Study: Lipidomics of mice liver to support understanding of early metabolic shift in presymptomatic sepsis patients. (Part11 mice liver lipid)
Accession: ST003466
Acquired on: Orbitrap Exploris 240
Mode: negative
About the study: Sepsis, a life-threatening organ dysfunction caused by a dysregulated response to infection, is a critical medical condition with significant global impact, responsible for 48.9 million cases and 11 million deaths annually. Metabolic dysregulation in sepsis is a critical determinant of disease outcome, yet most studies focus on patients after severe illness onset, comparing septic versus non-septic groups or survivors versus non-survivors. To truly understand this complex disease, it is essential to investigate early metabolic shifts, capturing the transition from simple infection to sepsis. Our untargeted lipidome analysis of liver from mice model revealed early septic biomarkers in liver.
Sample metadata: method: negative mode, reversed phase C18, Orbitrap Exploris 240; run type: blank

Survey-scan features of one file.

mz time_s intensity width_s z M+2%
402.884 679 2.7e4 5 - -
706.758 680 3.3e4 6 - -
616.839 680 3.1e4 56 - -
541.839 680 2.6e4 16 - -
318.852 680 2.5e4 7 - -
436.816 680 3.3e4 26 - -
509.879 681 2.7e4 11 - -
656.810 682 3.3e4 11 - -
729.177 682 2.7e4 7 - -
227.496 682 2.7e4 14 - -
320.886 683 3.3e4 36 - -
758.765 683 3.2e4 18 - -
495.845 683 3.0e4 36 - -
838.718 683 2.6e4 7 - -
351.941 683 2.6e4 15 - -
317.892 684 2.7e4 14 - -
582.818 684 4.9e4 7 1 -
393.171 684 2.6e4 5 - -
503.140 684 2.6e4 41 - -
452.863 685 4.0e4 23 - -
519.849 685 3.0e4 19 - -
848.746 686 3.1e4 14 - -
504.804 686 3.0e4 17 - -
425.912 686 2.6e4 11 - -
616.224 686 3.2e4 17 - -
496.103 686 2.7e4 43 - -
246.965 688 2.7e4 63 - -
590.834 688 3.8e4 8 - -
216.846 688 2.6e4 29 - -
200.859 690 5.6e4 8 - -
618.784 690 4.4e4 15 - -
307.936 690 4.1e4 5 - -
619.787 690 3.9e4 19 - -
231.871 690 3.8e4 15 - -
429.877 690 3.3e4 16 - -
440.828 690 2.5e4 11 - -
328.881 692 3.2e4 27 - -
222.811 692 2.7e4 66 - -
634.761 692 2.5e4 24 - -
324.882 692 2.5e4 17 - -
568.832 693 3.4e4 59 - -
371.901 694 3.1e4 21 - -
655.822 694 3.1e4 8 - -
212.946 694 3.1e4 45 - -
780.760 695 3.0e4 25 - -
842.795 696 3.1e4 22 - -
826.749 697 2.7e4 5 - -
374.846 697 2.6e4 13 - -
698.791 697 2.6e4 15 - -
362.934 698 4.1e4 23 - -
346.882 698 2.7e4 14 - -
562.817 699 3.6e4 14 - -
424.843 699 2.6e4 20 - -
842.732 700 3.1e4 16 - -
910.720 700 2.8e4 15 - -
848.747 700 2.6e4 15 - -
666.779 700 2.5e4 15 - -
227.894 701 4.4e4 7 - -
418.071 702 3.2e4 13 - -
758.765 702 2.7e4 18 - -
225.002 702 2.5e4 23 - -
588.820 702 4.0e4 52 - -
306.909 702 2.6e4 17 - -
260.932 702 2.5e4 17 - -
687.772 703 2.5e4 6 - -
284.950 704 2.6e4 7 - -
764.781 704 4.6e4 19 - -
702.750 704 3.0e4 21 - -
248.849 704 2.8e4 13 - -
530.806 704 2.7e4 7 - -
250.980 704 2.5e4 15 - -
519.849 706 3.0e4 9 - -
520.832 706 3.7e4 40 - -
317.892 706 2.8e4 9 - -
326.905 706 2.8e4 7 - -
690.776 707 2.5e4 5 - -
608.331 708 3.4e4 33 - -
544.840 708 2.8e4 35 - -
508.815 709 4.2e4 27 - -
433.871 709 3.4e4 19 - -
656.808 709 3.3e4 12 - -
826.754 710 3.0e4 5 - -
358.860 710 2.7e4 20 - -
784.765 710 2.6e4 14 - -
640.777 710 2.5e4 9 - -
593.853 710 2.6e4 9 - -
504.864 711 4.9e4 18 - -
310.905 711 2.7e4 5 - -
273.827 712 5.6e4 5 - -
205.988 712 5.1e4 3 - -
227.894 712 4.9e4 5 - -
299.919 712 4.9e4 10 - -
231.871 712 4.7e4 3 - -
271.921 712 4.7e4 11 - -
307.897 712 4.0e4 4 - -
391.887 712 3.9e4 10 - -
427.858 712 3.2e4 117 - -
219.863 712 3.0e4 7 - -
223.886 712 2.6e4 4 - -
690.843 713 3.6e4 38 - -
650.801 713 3.4e4 11 - -
318.852 713 2.8e4 40 - -
780.825 713 2.7e4 23 - -
311.875 713 2.5e4 13 - -
293.179 713 2.5e4 9 - -
624.792 713 2.5e4 16 - -
291.200 714 3.5e4 48 - -
222.028 714 3.8e4 36 - -
218.982 714 2.9e4 13 - -
374.846 715 2.5e4 8 - -
212.946 716 2.4e4 47 - -
706.760 717 2.7e4 10 - -
373.904 717 2.7e4 30 - -
473.851 717 2.6e4 5 - -
322.845 717 2.4e4 36 - -
306.859 718 3.4e4 87 - -
436.816 718 2.5e4 14 - -
848.745 718 3.6e4 7 - -
234.761 718 2.6e4 20 - -
488.819 719 2.7e4 6 - -
640.836 719 2.6e4 16 - -
503.140 719 2.5e4 9 - -
722.794 720 4.7e4 7 - -
496.103 720 3.5e4 17 - -
728.811 720 2.5e4 9 - -
572.851 720 3.4e4 37 - -
786.771 720 3.3e4 6 - -
702.748 720 2.6e4 14 - -
230.766 720 2.5e4 29 - -
227.496 721 3.0e4 33 - -
441.892 721 4.0e4 3 1 -
233.155 721 2.7e4 34 - -
852.753 721 2.7e4 9 - -
660.824 723 4.8e4 62 - -
598.794 723 3.0e4 5 - -
414.882 723 2.6e4 7 - -
526.849 723 3.1e4 7 - -
593.853 723 3.0e4 17 - -
258.952 723 2.7e4 22 - -
243.947 723 2.6e4 47 - -
495.845 723 2.6e4 3 - -
616.839 724 3.2e4 55 - -
465.247 725 3.7e4 32 - -
608.331 725 2.7e4 7 - -
362.940 725 4.6e4 17 - -
301.863 726 2.7e4 3 - -
231.871 727 3.4e4 19 - -
690.777 727 2.7e4 35 - -
493.111 727 2.6e4 7 - -
636.818 727 2.6e4 7 - -
260.983 728 3.2e4 30 - -
728.749 728 3.2e4 5 - -
571.852 728 2.9e4 14 - -
770.735 729 2.6e4 6 - -
619.786 729 2.6e4 5 - -
520.832 729 3.1e4 18 - -
374.846 731 3.2e4 17 - -
295.043 731 4.6e4 9 - -
702.809 731 4.3e4 80 - -
311.875 731 3.0e4 30 - -
299.919 731 2.9e4 23 - -
752.814 731 2.7e4 24 - -
904.764 732 2.7e4 8 - -
320.849 732 2.5e4 12 - -
351.941 733 3.2e4 23 - -
275.824 733 3.2e4 19 - -
656.809 733 3.1e4 24 - -
208.936 733 2.7e4 18 - -
618.783 733 2.7e4 15 - -
273.827 733 2.6e4 9 - -
687.775 733 2.5e4 8 - -
388.875 733 2.5e4 15 - -
590.834 733 2.8e4 17 - -
655.823 733 2.6e4 16 - -
227.493 733 2.5e4 33 - -
258.952 734 2.5e4 7 - -
424.843 735 2.6e4 23 - -
320.886 737 2.9e4 28 - -
440.909 737 3.0e4 21 - -
842.733 738 3.3e4 25 - -
420.841 739 4.8e4 5 - -
391.887 739 4.6e4 13 - -
344.885 739 2.5e4 11 - -
339.915 739 4.3e4 30 - -
227.796 739 4.0e4 6 - -
220.845 739 3.4e4 48 - -
205.988 739 2.7e4 12 - -
618.786 739 2.6e4 4 - -
263.772 739 2.5e4 11 - -
317.892 739 2.5e4 17 - -
362.940 741 4.2e4 7 - -
263.852 741 4.0e4 7 - -
616.224 741 2.9e4 10 - -
320.875 741 2.6e4 11 - -
328.904 743 3.0e4 7 - -
706.761 743 2.4e4 5 - -
770.795 743 2.9e4 7 - -
619.786 744 3.3e4 34 - -
300.004 745 2.6e4 5 - -
718.786 745 3.1e4 42 - -
214.849 745 2.7e4 8 - -
493.111 747 2.6e4 14 - -
780.760 747 3.4e4 48 - -
473.852 747 3.1e4 18 - -
346.882 747 2.8e4 53 - -
230.766 747 2.6e4 20 - -
514.833 748 5.1e4 16 - -
728.812 748 3.4e4 15 - -
290.873 748 2.6e4 20 - -
790.782 749 3.0e4 27 - -
658.821 749 2.8e4 9 - -
326.904 749 2.5e4 26 - -
916.734 749 3.0e4 4 - -
848.745 749 2.9e4 17 - -
388.875 749 2.7e4 13 - -
550.857 749 2.4e4 23 - -
842.733 750 3.2e4 12 - -
227.496 751 2.8e4 6 - -
246.965 751 2.8e4 36 - -
211.949 751 3.6e4 83 - -
758.764 751 3.3e4 42 - -
590.834 751 3.1e4 7 - -
566.775 751 2.9e4 3 - -
410.899 751 2.9e4 15 - -
671.797 751 2.6e4 11 - -
222.842 752 2.8e4 11 - -
318.852 752 2.7e4 13 - -
329.085 752 2.6e4 12 - -
231.871 752 2.6e4 19 - -
496.103 753 2.8e4 14 - -
543.224 753 2.6e4 7 - -
217.850 753 4.2e4 9 - -
250.980 753 2.8e4 15 - -
322.905 753 2.6e4 23 - -
687.774 753 2.5e4 9 - -
634.762 753 2.5e4 23 - -
774.808 755 5.1e4 8 - -
557.815 755 3.6e4 12 - -
352.854 755 3.2e4 13 - -
463.896 755 2.9e4 11 - -
243.955 755 2.6e4 34 - -
698.791 755 3.9e4 13 - -
503.140 755 3.2e4 23 - -
608.813 755 2.7e4 5 - -
520.832 756 3.0e4 15 - -
495.845 757 3.6e4 9 - -
593.122 757 3.4e4 21 - -
612.828 757 3.3e4 5 - -
381.859 757 2.9e4 49 - -
656.810 757 3.5e4 5 - -
616.224 758 3.2e4 8 - -
526.848 758 2.6e4 13 - -
566.774 758 2.6e4 11 - -
728.812 759 2.7e4 17 - -
618.783 759 4.5e4 12 - -
790.783 759 3.1e4 18 - -
233.155 759 2.7e4 36 - -
342.886 759 2.4e4 5 - -
358.860 760 2.9e4 34 - -
374.906 760 2.6e4 6 - -
684.826 761 3.8e4 87 - -
225.002 761 3.1e4 18 - -
842.794 761 2.7e4 21 - -
461.116 761 2.7e4 10 - -
716.777 761 2.5e4 13 - -
284.925 761 2.8e4 25 - -
598.854 762 3.1e4 13 - -
211.949 762 3.1e4 27 - -
630.805 762 3.0e4 29 - -
436.816 763 4.0e4 17 - -
504.804 763 2.7e4 18 - -
253.960 763 2.5e4 21 - -
690.843 763 3.2e4 23 - -
379.156 763 3.1e4 61 - -
544.840 764 3.3e4 44 - -
588.821 764 3.2e4 32 - -
306.909 764 2.4e4 15 - -
842.733 765 3.4e4 13 - -
568.832 765 3.3e4 31 - -
690.777 765 3.4e4 14 - -
848.747 765 2.7e4 29 - -
469.870 765 2.6e4 5 - -
774.745 766 3.0e4 26 - -
509.879 766 2.8e4 5 - -
572.791 766 2.8e4 14 - -
257.955 767 3.8e4 13 - -
310.905 767 2.8e4 28 - -
501.858 767 2.7e4 23 - -
556.807 767 2.5e4 7 - -
520.832 768 3.2e4 21 - -
526.849 769 3.0e4 6 - -
482.870 769 3.0e4 11 - -
590.834 769 2.6e4 8 - -
535.288 769 2.6e4 4 - -
391.887 769 2.5e4 23 - -
518.833 769 4.3e4 55 - -
256.946 769 2.5e4 6 - -
362.934 770 3.7e4 3 - -
410.898 770 3.1e4 31 - -
258.952 770 2.5e4 30 - -
212.946 771 2.5e4 30 - -
616.839 771 3.2e4 21 - -
366.911 771 3.0e4 10 - -
231.871 771 2.6e4 15 - -
222.811 773 2.8e4 28 - -
587.836 773 2.6e4 17 - -
504.804 774 2.8e4 6 - -
273.827 775 3.4e4 10 - -
227.894 775 3.2e4 27 - -
420.841 775 3.1e4 8 - -
301.863 775 2.8e4 16 - -
261.775 775 2.7e4 7 - -
222.842 775 2.6e4 22 - -
780.762 775 3.3e4 16 - -
770.795 776 2.9e4 17 - -
548.852 776 2.8e4 9 - -
500.844 777 3.7e4 3 - -
336.931 777 3.3e4 14 - -
424.843 777 2.8e4 16 - -
784.766 777 2.8e4 3 - -
544.840 777 2.6e4 7 - -
312.858 777 2.5e4 11 - -
728.811 778 2.5e4 4 - -
234.761 779 3.1e4 13 - -
260.932 783 2.5e4 4 - -
278.828 784 4.8e4 41 - -
298.156 784 3.2e4 13 - -
280.825 784 3.2e4 101 - -
257.955 784 3.4e4 7 - -
311.875 784 2.9e4 14 - -
309.174 785 3.1e4 16 - -
324.942 785 2.6e4 6 - -
366.911 786 2.7e4 7 - -
340.203 786 4.2e4 10 - -
514.833 786 3.5e4 12 1 -
506.219 786 3.3e4 14 - -
650.800 786 3.0e4 18 - -
770.797 786 2.6e4 6 - -
238.871 787 4.8e4 26 - -
329.085 787 3.5e4 9 - -
790.783 787 2.5e4 7 - -
248.849 788 3.5e4 28 - -
227.494 788 3.2e4 38 - -
280.825 788 2.7e4 5 - -
436.816 788 2.5e4 4 - -
593.122 788 3.4e4 16 - -
225.002 788 2.7e4 13 - -
482.869 789 3.1e4 11 - -
442.894 789 2.7e4 11 - -
242.852 789 2.6e4 3 - -
328.904 789 2.5e4 7 - -
243.947 790 3.5e4 9 - -
366.989 790 3.1e4 11 - -
690.844 790 3.1e4 5 - -
305.216 790 3.0e4 20 - -
495.221 790 2.9e4 7 - -
244.888 790 2.8e4 7 - -
488.819 790 2.4e4 15 - -
293.179 790 4.9e4 11 - -
432.857 790 3.7e4 16 - -
517.112 790 3.2e4 9 - -
440.909 790 2.8e4 33 - -
718.786 790 2.8e4 6 - -
240.929 790 2.5e4 8 - -
426.847 790 2.5e4 7 - -
1092.242 791 4.6e4 4 - -
1090.246 791 4.0e4 4 - -
493.112 791 3.9e4 14 - -
336.931 791 3.5e4 11 - -
208.937 791 3.1e4 15 - -
311.934 792 4.0e4 16 - -
374.846 792 3.7e4 4 - -
246.965 792 3.5e4 16 - -
297.003 792 3.1e4 28 - -
255.921 792 2.7e4 7 - -
357.878 792 2.6e4 5 - -
1182.127 792 5.4e4 5 - -
515.114 792 4.4e4 14 - -
328.881 792 3.5e4 12 - -
561.229 792 3.4e4 26 - -
300.013 792 3.3e4 6 - -
387.876 792 3.0e4 5 - -
606.195 793 5.4e4 12 - -
227.496 793 5.3e4 3 - -
574.177 793 5.3e4 14 - -
274.960 793 5.1e4 7 - -
456.131 793 5.1e4 6 - -
608.192 793 5.1e4 11 - -
433.871 793 4.8e4 5 - -
444.105 793 4.7e4 20 - -
497.865 793 4.4e4 5 - -
307.898 793 3.9e4 9 - -
322.904 793 3.8e4 11 - -
391.887 793 3.7e4 11 - -
346.882 793 3.6e4 30 - -
202.940 793 3.3e4 6 - -
355.158 794 3.4e4 18 - -
324.942 794 3.0e4 4 - -
718.855 794 3.4e4 5 - -
225.002 794 2.6e4 9 - -
